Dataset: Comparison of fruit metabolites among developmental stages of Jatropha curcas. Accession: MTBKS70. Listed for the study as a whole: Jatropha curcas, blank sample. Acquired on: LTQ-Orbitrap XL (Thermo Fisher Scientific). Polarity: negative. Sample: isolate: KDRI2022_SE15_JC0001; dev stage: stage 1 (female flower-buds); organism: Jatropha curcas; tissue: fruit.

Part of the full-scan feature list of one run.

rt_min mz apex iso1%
17.74 553.035 1.5e5 56
17.77 113.024 2.1e5 -
17.77 797.140 1.7e5 40
17.77 318.109 1.4e5 -
17.80 501.079 3.9e5 -
17.80 417.103 3.8e5 -
17.80 1133.057 3.2e5 35
17.80 814.212 3.0e5 56
17.80 511.108 2.9e5 -
17.80 303.051 2.4e5 -
17.80 685.072 2.2e5 -
17.80 463.181 1.8e5 -
17.80 1115.046 1.7e5 76
17.83 161.045 1.0e6 -
17.83 566.025 6.4e5 58
17.83 649.155 5.4e5 65
17.83 593.150 3.3e5 29
17.83 803.093 2.3e5 52
17.83 672.158 1.9e5 68
17.86 575.030 8.0e5 47
17.86 557.019 3.6e5 44
17.86 633.072 1.8e5 26
17.86 384.078 1.5e5 -
17.86 538.185 1.4e5 -
17.89 431.119 3.3e5 -
17.89 743.202 2.6e5 37
17.89 405.103 2.2e5 -
17.89 325.096 1.6e5 -
17.89 1155.090 1.6e5 -
17.92 611.160 1.2e6 25
17.92 706.577 8.4e5 62
17.92 557.140 2.6e5 -
17.92 1414.161 2.2e5 73
17.92 389.145 1.9e5 -
17.92 659.033 1.8e5 67
17.92 1319.073 1.7e5 57
17.95 556.085 4.8e5 20
17.95 329.087 2.5e5 -
17.95 347.007 2.4e5 -
17.95 375.093 2.4e5 -
17.95 740.078 2.3e5 31
17.95 738.044 1.6e5 53
17.98 814.240 1.1e6 31
17.98 587.254 6.5e5 -
17.98 642.233 4.5e5 35
17.98 869.218 4.4e5 37
17.98 1433.141 3.1e5 61
17.98 1041.225 3.1e5 59
17.98 530.150 2.3e5 -
17.98 513.093 1.9e5 -
17.98 169.014 1.6e5 -
17.98 329.100 1.6e5 -
18.00 649.067 1.2e6 23
18.00 716.067 8.6e5 72
18.00 564.056 5.7e5 51
18.00 541.054 5.2e5 67
18.00 1083.115 4.4e5 61
18.00 645.036 3.1e5 61
18.00 636.030 2.2e5 47
18.00 531.134 2.0e5 -
18.00 881.212 1.4e5 -
18.03 631.056 5.8e5 31
18.03 1057.260 5.1e5 59
18.03 673.291 2.3e5 -
18.03 505.124 1.8e5 54
18.03 567.535 1.7e5 -
18.03 765.187 1.7e5 42
18.06 795.078 8.5e5 68
18.06 379.160 6.1e5 14
18.06 401.108 5.8e5 16
18.06 728.269 3.4e5 34
18.06 599.129 2.1e5 -
18.06 443.082 1.9e5 -
18.09 1135.073 6.5e5 58
18.09 395.192 6.0e5 18
18.09 681.093 5.7e5 27
18.09 415.137 3.2e5 -
18.09 671.064 3.1e5 -
18.09 341.087 2.1e5 22
18.09 984.196 1.5e5 34
18.12 1153.082 7.5e5 51
18.12 576.039 4.3e5 25
18.12 491.176 3.3e5 -
18.12 567.033 2.8e5 23
18.12 950.088 2.6e5 -
18.12 403.124 2.3e5 -
18.12 558.027 1.9e5 43
18.12 975.094 1.5e5 -
18.15 816.189 8.7e5 77
18.15 601.118 4.1e5 33
18.15 421.171 3.1e5 -
18.15 811.175 2.4e5 95
18.15 638.046 2.3e5 70
18.15 1277.100 2.1e5 53
18.15 732.564 2.1e5 -
18.15 357.119 2.0e5 -
18.15 646.044 1.7e5 110
18.15 1370.232 1.5e5 -
18.15 445.098 1.5e5 -
18.15 461.166 1.4e5 -
18.17 1084.264 5.4e5 126
18.17 967.741 1.9e5 120
18.17 903.171 1.5e5 90
18.20 387.165 7.8e5 17
18.20 477.048 2.6e5 38
18.20 576.540 2.6e5 40
18.20 199.061 2.5e5 -
18.20 1375.846 2.4e5 56
18.20 417.139 1.9e5 -
18.20 1376.347 1.6e5 -
18.23 1305.349 5.4e5 78
18.23 769.197 3.7e5 47
18.23 937.217 3.6e5 77
18.23 881.213 3.2e5 50
18.23 955.104 2.7e5 39
18.23 969.323 2.3e5 -
18.23 969.083 2.1e5 45
18.23 732.062 1.9e5 -
18.23 484.038 1.7e5 51
18.23 1072.301 1.7e5 53
18.26 1159.292 9.5e5 63
18.26 617.127 6.9e5 27
18.26 930.259 5.6e5 44
18.26 869.250 3.7e5 -
18.26 1125.089 2.9e5 52
18.26 801.119 2.7e5 38
18.26 926.243 2.6e5 32
18.26 735.155 2.3e5 57
18.26 461.108 1.6e5 -
18.26 644.146 1.5e5 33
18.28 406.165 1.7e5 -
18.28 613.111 1.7e5 46
18.28 1157.187 1.6e5 156
18.28 891.198 1.5e5 -
18.31 907.250 8.1e5 42
18.31 293.124 5.3e5 14
18.31 333.119 2.4e5 -
18.31 864.101 1.6e5 -
18.34 463.181 7.6e5 25
18.34 566.025 4.4e5 60
18.34 1151.570 4.1e5 38
18.34 421.171 3.8e5 19
18.34 738.080 2.7e5 78
18.34 1133.058 2.5e5 53
18.34 674.201 1.9e5 -
18.34 526.020 1.8e5 43
18.34 739.187 1.6e5 34
18.34 361.069 1.6e5 -
18.34 557.021 1.5e5 47
18.34 1043.244 1.4e5 -
18.37 791.203 1.2e6 31
18.37 716.067 8.3e5 75
18.37 1433.142 5.2e5 80
18.37 1008.133 2.1e5 124
18.37 900.068 1.4e5 67
18.39 814.212 8.2e5 33
18.39 685.072 4.5e5 27
18.39 663.192 2.5e5 32
18.42 511.108 1.2e6 23
18.42 501.080 1.1e6 21
18.42 167.035 6.6e5 8
18.42 559.036 6.1e5 57
18.42 1331.307 3.4e5 65
18.42 287.077 3.0e5 -
18.42 528.099 2.1e5 30
18.42 375.072 1.4e5 -
18.45 919.250 8.0e5 45
18.45 1203.297 7.8e5 67
18.45 744.080 5.7e5 46
18.45 728.086 4.5e5 74
18.45 1115.178 2.7e5 61
18.45 870.258 2.6e5 42
18.45 1269.314 2.4e5 52
18.45 197.045 1.8e5 -
18.45 465.092 1.7e5 -
18.45 235.025 1.7e5 -
18.45 465.118 1.6e5 -
18.45 427.181 1.6e5 -
18.47 987.167 1.1e6 44
18.47 739.244 7.7e5 38
18.47 690.203 4.2e5 41
18.47 191.056 3.3e5 -
18.47 725.265 2.7e5 23
18.47 662.130 2.5e5 95
18.47 173.045 2.1e5 -
18.47 770.195 2.0e5 77
18.47 517.156 1.4e5 -
18.47 742.249 1.4e5 -
18.50 631.057 8.4e5 25
18.50 686.201 5.4e5 32
18.50 1106.267 3.1e5 159
18.50 807.097 2.1e5 93
18.50 557.061 1.9e5 24
18.50 960.220 1.4e5 113
18.53 638.046 8.6e5 53
18.53 1277.100 8.0e5 53
18.53 937.218 7.2e5 109
18.53 513.160 1.6e5 -
18.53 823.090 1.3e5 80
18.56 654.041 8.8e5 58
